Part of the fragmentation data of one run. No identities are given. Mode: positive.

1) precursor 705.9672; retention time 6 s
(220.9358,3)
(450.8106,4)
(510.9109,3)
(581.9319,3)
(601.9877,3)
(603.0078,3)
(640.8057,2)
(644.0160,100)
(644.3627,2)
(645.0210,14)
(646.0013,5)
(647.7298,3)
(690.7396,3)
(690.9956,2)

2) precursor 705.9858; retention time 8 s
(86.0949,3)
(258.9587,2)
(485.7599,2)
(535.9222,3)
(589.8500,3)
(602.0267,7)
(606.7126,4)
(630.5677,3)
(643.6810,2)
(643.9286,4)
(644.0105,100)
(644.9286,5)
(645.0087,21)
(705.9885,12)

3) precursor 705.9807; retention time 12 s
(214.9197,2)
(344.8769,1)
(400.8928,2)
(458.8059,1)
(572.8681,2)
(580.8679,1)
(602.0235,5)
(618.8232,1)
(622.0295,2)
(643.8076,1)
(644.0113,100)
(645.0165,15)
(646.0097,2)
(705.9856,18)

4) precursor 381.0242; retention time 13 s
(80.9478,12)
(82.9433,9)
(164.9281,6)
(196.8670,12)
(198.8637,10)
(199.9893,12)
(200.8595,7)
(200.9016,6)
(202.8563,5)
(203.0529,100)
(207.0151,6)
(222.8912,5)
(255.0338,9)
(381.0244,72)

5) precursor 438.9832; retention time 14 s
(80.9468,4)
(196.8665,4)
(198.8607,4)
(206.9000,5)
(207.0124,4)
(256.8202,6)
(337.0408,4)
(381.0217,23)
(382.0151,3)
(383.0105,4)
(396.9963,8)
(403.0079,100)
(404.0131,11)
(438.9826,8)

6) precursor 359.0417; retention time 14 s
(96.9224,2)
(180.9006,2)
(199.9910,4)
(204.0228,5)
(232.8966,2)
(240.0895,2)
(255.0304,5)
(257.0535,2)
(269.0492,12)
(287.0527,3)
(301.0350,7)
(302.0437,2)
(315.0547,3)
(359.0439,100)

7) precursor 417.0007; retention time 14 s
(199.9902,8)
(237.0048,2)
(255.0338,3)
(269.0489,4)
(323.0181,3)
(337.0299,5)
(341.0379,2)
(359.0421,16)
(368.9948,2)
(375.0103,2)
(381.0242,100)
(382.0280,14)
(383.0231,2)
(417.0057,2)

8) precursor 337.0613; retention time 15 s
(146.0190,3)
(155.0535,11)
(160.0342,4)
(172.9816,3)
(203.0743,4)
(204.0231,9)
(219.0288,2)
(220.0672,4)
(221.0821,3)
(222.0893,3)
(233.0510,6)
(247.0615,7)
(279.0564,12)
(337.0606,100)

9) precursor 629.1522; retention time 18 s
(203.0525,1)
(203.0798,1)
(204.0234,1)
(219.0259,1)
(279.0561,1)
(315.0795,12)
(316.0810,2)
(336.9936,1)
(337.0611,100)
(338.0608,12)
(339.0653,3)
(403.0110,1)
(629.1470,8)

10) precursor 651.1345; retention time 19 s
(203.0531,2)
(269.0472,6)
(301.0366,2)
(315.0795,100)
(316.0802,10)
(317.0881,2)
(337.0626,4)
(359.0437,66)
(360.0446,6)
(361.0493,2)
(381.0246,2)
(403.0128,2)
(472.9824,2)
(651.1334,26)

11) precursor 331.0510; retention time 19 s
(181.0638,9)
(199.0765,10)
(203.0589,15)
(225.0574,19)
(227.0324,7)
(243.0665,25)
(249.0741,7)
(251.0379,8)
(261.0760,7)
(269.0443,19)
(287.0569,18)
(288.0583,11)
(305.0631,41)
(331.0524,100)

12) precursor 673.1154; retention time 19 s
(315.0793,52)
(316.0825,8)
(323.0219,3)
(337.0618,72)
(338.0658,9)
(339.0652,5)
(359.0490,9)
(375.0132,3)
(381.0236,36)
(382.0195,4)
(396.9937,3)
(403.0052,6)
(454.9604,5)
(673.1181,100)

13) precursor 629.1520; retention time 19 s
(203.0717,1)
(204.0242,1)
(217.0594,1)
(247.0681,1)
(279.0546,2)
(315.0797,12)
(316.0797,2)
(337.0620,100)
(338.0638,13)
(339.0652,2)
(353.0312,2)
(629.1506,7)

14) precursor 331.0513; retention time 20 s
(174.0024,3)
(179.0490,3)
(211.9918,3)
(225.0608,4)
(226.0581,5)
(243.0643,12)
(244.0657,4)
(261.0708,7)
(280.0977,3)
(287.0556,21)
(305.0667,10)
(306.0586,4)
(329.1052,3)
(331.0509,100)

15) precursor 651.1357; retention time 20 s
(203.0544,2)
(269.0493,3)
(315.0783,100)
(316.0826,10)
(317.0873,3)
(337.0630,4)
(353.0453,2)
(354.0382,2)
(359.0425,54)
(360.0459,8)
(361.0381,2)
(472.9822,2)
(518.9403,2)
(651.1376,21)

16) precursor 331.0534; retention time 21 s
(109.9888,5)
(154.0181,6)
(155.0474,6)
(169.0490,7)
(199.0617,6)
(203.0521,7)
(215.0035,5)
(225.0531,10)
(239.0253,6)
(243.0765,5)
(254.9310,7)
(287.0529,14)
(305.0605,24)
(331.0520,100)

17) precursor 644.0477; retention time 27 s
(156.0781,17)
(191.0426,18)
(203.0484,16)
(247.0425,24)
(293.0982,17)
(315.0732,41)
(331.0450,15)
(337.0621,22)
(353.0290,100)
(381.0210,24)
(397.0076,20)
(465.9970,16)
(479.9757,15)
(554.0007,16)

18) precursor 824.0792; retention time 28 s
(203.0490,17)
(205.0517,10)
(294.1541,8)
(327.1236,8)
(339.0439,7)
(359.0486,8)
(494.8629,7)
(500.9404,7)
(627.6044,9)
(644.0135,100)
(645.0170,12)
(652.3513,7)
(653.8824,9)
(677.8174,9)

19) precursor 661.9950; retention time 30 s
(203.0528,25)
(315.0826,27)
(331.0398,8)
(332.9276,8)
(343.0397,8)
(371.0037,8)
(385.0377,8)
(457.9325,10)
(477.0009,15)
(479.0209,9)
(518.5193,9)
(528.0463,9)
(622.0258,27)
(659.9832,100)

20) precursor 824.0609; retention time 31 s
(147.0788,7)
(169.0444,7)
(187.0277,6)
(203.0527,44)
(204.0554,7)
(337.0650,11)
(472.9336,9)
(487.8990,7)
(619.0320,7)
(643.9108,10)
(644.0119,100)
(645.0223,20)
(646.0159,7)
(647.7333,7)

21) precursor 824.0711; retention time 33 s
(203.0522,24)
(231.0694,8)
(233.0511,8)
(315.0776,10)
(606.6249,7)
(643.9329,8)
(644.0160,100)
(645.0153,13)
(646.0095,18)
(648.5340,10)
(677.4627,13)
(683.0485,10)
(708.0464,11)
(786.0426,8)

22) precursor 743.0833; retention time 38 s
(122.0575,9)
(203.0514,11)
(210.0472,16)
(411.9439,5)
(449.9732,6)
(451.0470,7)
(557.9775,6)
(585.1441,6)
(644.0112,100)
(644.9125,5)
(645.0020,12)
(646.0200,12)
(673.9511,8)
(701.9776,6)

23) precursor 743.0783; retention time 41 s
(122.0574,21)
(210.0519,6)
(211.0531,5)
(301.0458,8)
(397.1144,4)
(548.0748,5)
(579.0474,4)
(643.0482,4)
(643.7496,6)
(643.8883,7)
(644.0100,100)
(645.0197,14)
(646.0284,5)
(722.0200,4)

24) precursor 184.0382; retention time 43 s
(84.9581,9)
(97.9671,14)
(113.9634,28)
(118.9443,8)
(125.9869,23)
(131.9728,7)
(141.9576,97)
(142.9601,8)
(143.9959,19)
(159.9693,100)
(161.9679,8)
(165.0561,9)
(177.9786,8)
(184.0409,23)

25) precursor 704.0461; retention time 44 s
(143.0516,8)
(234.8056,4)
(421.5010,5)
(468.7844,5)
(476.9736,5)
(493.9880,6)
(541.0845,6)
(589.8942,5)
(590.1227,5)
(595.0369,5)
(644.0086,100)
(644.0826,5)
(645.0131,20)
(700.7896,4)

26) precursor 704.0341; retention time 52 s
(80.9467,4)
(544.3585,3)
(555.9832,3)
(574.8019,4)
(592.8116,5)
(600.9066,3)
(641.0167,3)
(644.0107,100)
(644.7704,4)
(645.0087,21)
(648.7437,3)
(653.0694,4)
(659.9844,3)
(691.8226,5)

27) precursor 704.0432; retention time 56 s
(299.6901,6)
(309.1139,4)
(436.8427,5)
(473.9826,4)
(500.0116,5)
(542.3551,5)
(573.4086,3)
(605.6531,5)
(619.9804,6)
(643.9062,4)
(644.0150,100)
(645.0135,25)
(647.8636,3)
(665.9639,4)

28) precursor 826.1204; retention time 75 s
(188.0686,18)
(189.0737,4)
(202.0646,5)
(205.0952,28)
(289.9474,5)
(621.7725,5)
(622.0240,100)
(623.0898,5)
(624.0363,7)
(625.0071,4)
(644.0225,25)
(645.0128,5)
(678.0078,5)
(736.9741,6)

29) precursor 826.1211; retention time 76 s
(142.0708,2)
(146.0581,3)
(188.0681,16)
(205.0985,20)
(331.9494,3)
(415.9559,3)
(477.9341,3)
(477.9768,4)
(561.9152,2)
(591.9313,3)
(622.0285,100)
(623.0375,19)
(692.9807,3)
(824.5463,3)

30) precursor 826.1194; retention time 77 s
(159.0885,3)
(172.0332,2)
(188.0702,16)
(188.9730,2)
(189.0759,3)
(204.0573,3)
(205.0980,21)
(331.9559,3)
(475.9888,4)
(513.0184,2)
(622.0276,100)
(623.0312,18)
(624.0438,4)
(644.0025,9)

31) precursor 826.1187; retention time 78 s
(132.0809,3)
(159.1271,2)
(188.0696,12)
(189.0725,3)
(205.0527,3)
(205.0985,25)
(206.0956,6)
(477.9865,3)
(539.9988,3)
(558.0485,3)
(621.9417,3)
(622.0294,100)
(623.0351,11)
(624.0318,4)

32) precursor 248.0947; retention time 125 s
(115.0547,4)
(132.0137,15)
(144.0826,12)
(146.0625,21)
(147.0660,6)
(188.0690,100)
(188.1061,5)
(189.0686,15)
(202.0896,6)
(231.0663,10)

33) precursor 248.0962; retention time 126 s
(138.9688,7)
(146.0629,17)
(147.0601,9)
(170.0544,7)
(188.0692,100)
(189.0696,20)
(192.9125,5)
(248.0972,10)

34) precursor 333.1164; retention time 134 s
(204.0666,3)
(242.9544,4)
(275.1114,13)
(288.8749,2)
(295.0103,2)
(316.1244,5)
(333.1178,100)

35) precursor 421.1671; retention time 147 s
(144.0639,2)
(164.0798,2)
(166.0951,2)
(173.8950,2)
(184.9994,3)
(207.0748,2)
(209.1549,2)
(265.8380,2)
(274.0262,2)
(318.0113,2)
(321.1255,2)
(363.1592,18)
(364.1649,3)
(421.1691,100)

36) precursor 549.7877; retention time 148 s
(110.0701,13)
(159.0891,3)
(169.0780,3)
(171.0667,3)
(175.1194,4)
(271.1766,3)
(296.1497,6)
(297.1543,3)
(306.1139,4)
(306.1353,4)
(324.1460,13)
(472.7616,3)
(487.2886,3)
(549.7899,100)

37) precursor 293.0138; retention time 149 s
(123.1165,9)
(160.0589,20)
(232.0410,9)
(273.0173,7)
(274.0023,6)
(291.0045,6)
(291.1290,6)
(293.0165,100)

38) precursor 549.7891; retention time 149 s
(110.0705,13)
(111.0748,5)
(138.0636,4)
(175.1178,6)
(225.1083,5)
(233.1576,5)
(271.0420,5)
(296.1482,10)
(324.1456,5)
(433.9915,4)
(457.1705,4)
(540.7787,7)
(547.7469,6)
(549.7875,100)

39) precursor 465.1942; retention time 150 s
(86.0945,10)
(214.2600,3)
(246.1033,4)
(249.0796,2)
(291.0155,3)
(291.1579,2)
(293.1564,2)
(383.7626,2)
(407.1903,11)
(408.1896,3)
(409.1887,8)
(445.6537,3)
(447.0249,3)
(465.1951,100)

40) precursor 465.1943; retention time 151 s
(86.0975,8)
(107.0831,4)
(129.1050,5)
(165.0723,5)
(202.1242,4)
(213.0947,6)
(227.0357,4)
(235.0967,4)
(292.1630,5)
(407.1921,20)
(408.1827,5)
(419.1458,6)
(463.1584,4)
(465.1964,100)

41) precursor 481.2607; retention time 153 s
(86.0970,6)
(137.0580,4)
(152.0609,6)
(166.0819,6)
(213.0885,12)
(235.1651,6)
(271.0808,6)
(282.1132,5)
(307.1726,6)
(309.0637,5)
(335.0264,6)
(375.1470,5)
(389.1226,11)
(481.2625,100)

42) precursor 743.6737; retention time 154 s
(214.1122,10)
(230.0757,10)
(240.0583,10)
(240.1340,19)
(382.1691,12)
(424.2629,11)
(549.1888,11)
(651.8669,12)
(667.2772,10)
(680.3396,22)
(690.5420,11)
(732.0011,17)
(738.0087,14)
(743.6720,100)

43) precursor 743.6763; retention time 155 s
(116.0674,14)
(338.1502,19)
(425.7254,15)
(471.1614,13)
(578.3097,19)
(595.0209,13)
(644.0045,25)
(649.5443,12)
(680.3422,23)
(680.8358,14)
(699.6636,14)
(726.3115,14)
(735.3330,14)
(743.6773,100)

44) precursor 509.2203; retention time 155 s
(119.0863,9)
(129.0997,12)
(156.0798,12)
(220.0630,10)
(220.8862,10)
(222.0762,9)
(249.1634,12)
(314.9237,11)
(331.1218,12)
(332.1120,11)
(356.7924,11)
(372.8632,12)
(506.2786,13)
(509.2225,100)

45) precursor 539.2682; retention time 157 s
(181.0164,7)
(205.0747,10)
(238.8995,9)
(312.9113,10)
(338.0447,6)
(361.1183,7)
(375.0755,8)
(445.0703,7)
(461.0942,8)
(503.9749,14)
(512.1386,7)
(524.1769,8)
(531.6473,17)
(539.2635,100)

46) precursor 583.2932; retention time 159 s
(116.0689,10)
(227.1731,7)
(361.1658,10)
(372.6507,13)
(385.1191,9)
(401.0336,10)
(417.1087,10)
(512.9705,10)
(514.9699,15)
(529.0260,11)
(554.8400,9)
(563.0596,10)
(567.3519,10)
(583.2943,100)

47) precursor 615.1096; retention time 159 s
(145.0284,4)
(159.0809,4)
(215.1129,4)
(348.9376,5)
(437.0729,4)
(439.0826,19)
(516.9131,5)
(535.1774,6)
(536.1595,7)
(537.1653,7)
(542.9068,5)
(571.5319,6)
(612.8411,5)
(613.3369,100)

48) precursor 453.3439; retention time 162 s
(180.1007,14)
(182.1582,14)
(195.1454,11)
(210.1471,14)
(251.0683,21)
(262.1579,19)
(270.8687,12)
(275.0851,13)
(326.2820,13)
(330.0124,10)
(435.3367,29)
(436.3307,20)
(437.1127,12)
(453.3474,100)

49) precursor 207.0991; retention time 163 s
(125.9828,13)
(167.0398,6)
(185.0169,11)
(197.0095,6)
(198.0045,5)
(207.0977,100)

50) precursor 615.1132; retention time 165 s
(195.0394,12)
(227.0679,10)
(318.0320,12)
(437.0572,11)
(439.0818,100)
(440.1039,12)
(441.0973,41)
(457.0922,10)
(535.1650,60)
(538.1579,10)
(551.8375,14)
(558.0016,12)
(613.3733,11)
(615.1172,20)

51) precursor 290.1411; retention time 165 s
(154.9991,11)
(157.1019,13)
(160.8504,14)
(160.9929,11)
(167.1072,16)
(176.1084,11)
(212.9559,11)
(217.0246,15)
(226.1314,20)
(239.0339,11)
(245.1406,14)
(253.2162,12)
(273.1290,13)
(290.1421,100)

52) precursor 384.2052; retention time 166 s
(182.1145,9)
(208.9029,9)
(241.1019,10)
(252.9150,10)
(268.1183,13)
(279.0678,10)
(282.9350,9)
(294.0358,11)
(302.1491,12)
(320.1470,11)
(335.0563,16)
(382.1315,10)
(382.1963,9)
(384.2049,100)

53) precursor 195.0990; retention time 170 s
(80.9454,8)
(136.0431,8)
(149.1322,10)
(156.9116,8)
(169.0103,5)
(172.9804,12)
(195.0972,100)

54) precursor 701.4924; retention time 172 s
(209.0521,6)
(365.0761,5)
(391.0195,5)
(404.1847,5)
(432.9553,6)
(442.1077,5)
(518.1248,6)
(531.9819,5)
(545.6088,5)
(610.1045,5)
(642.5569,5)
(644.0084,60)
(690.1661,6)
(701.4953,100)

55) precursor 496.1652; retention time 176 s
(197.1297,16)
(199.1471,35)
(227.1453,19)
(235.0409,18)
(239.1759,41)
(257.1894,54)
(285.1840,78)
(303.1933,100)
(304.1983,21)
(320.1339,68)
(321.2085,20)
(322.2125,38)
(494.2679,19)
(496.1619,35)

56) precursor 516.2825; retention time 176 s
(133.0830,16)
(162.0904,10)
(199.0204,19)
(257.1804,29)
(303.1931,16)
(337.1371,16)
(339.1435,11)
(342.7985,14)
(343.1857,57)
(370.6647,12)
(430.9444,12)
(460.0957,11)
(479.3210,14)
(516.2863,100)

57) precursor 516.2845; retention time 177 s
(89.0597,13)
(155.1053,16)
(199.0243,47)
(217.0383,13)
(255.0937,12)
(257.1883,20)
(272.0093,16)
(297.1084,13)
(334.0034,13)
(342.1046,15)
(343.1881,100)
(344.1851,12)
(394.1811,18)
(434.2149,13)

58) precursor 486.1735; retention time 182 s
(149.0568,10)
(177.1084,11)
(187.1520,12)
(310.1396,100)
(311.1472,24)
(323.1037,12)
(327.0052,9)
(328.0194,10)
(328.1532,23)
(329.1578,9)
(358.9929,9)
(406.0668,12)
(413.1700,11)
(486.1693,25)

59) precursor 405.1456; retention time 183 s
(159.0295,12)
(174.8962,10)
(201.0218,10)
(201.0532,100)
(202.0578,29)
(251.0833,20)
(267.1105,14)
(284.1237,11)
(296.1064,14)
(315.1782,11)
(337.9415,11)
(381.0602,13)
(387.2065,10)
(403.3041,17)

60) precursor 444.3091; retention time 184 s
(87.0409,9)
(177.1060,7)
(217.0309,12)
(229.1263,9)
(233.0894,9)
(269.1099,9)
(270.9370,9)
(299.1429,16)
(317.0308,12)
(355.1063,7)
(382.9297,10)
(401.1876,7)
(442.4687,12)
(444.3099,100)

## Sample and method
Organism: Homo sapiens
Instrument: maXis
Study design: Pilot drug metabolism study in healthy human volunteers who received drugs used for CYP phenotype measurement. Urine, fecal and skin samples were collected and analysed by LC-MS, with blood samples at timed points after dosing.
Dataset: DrugMetabolism
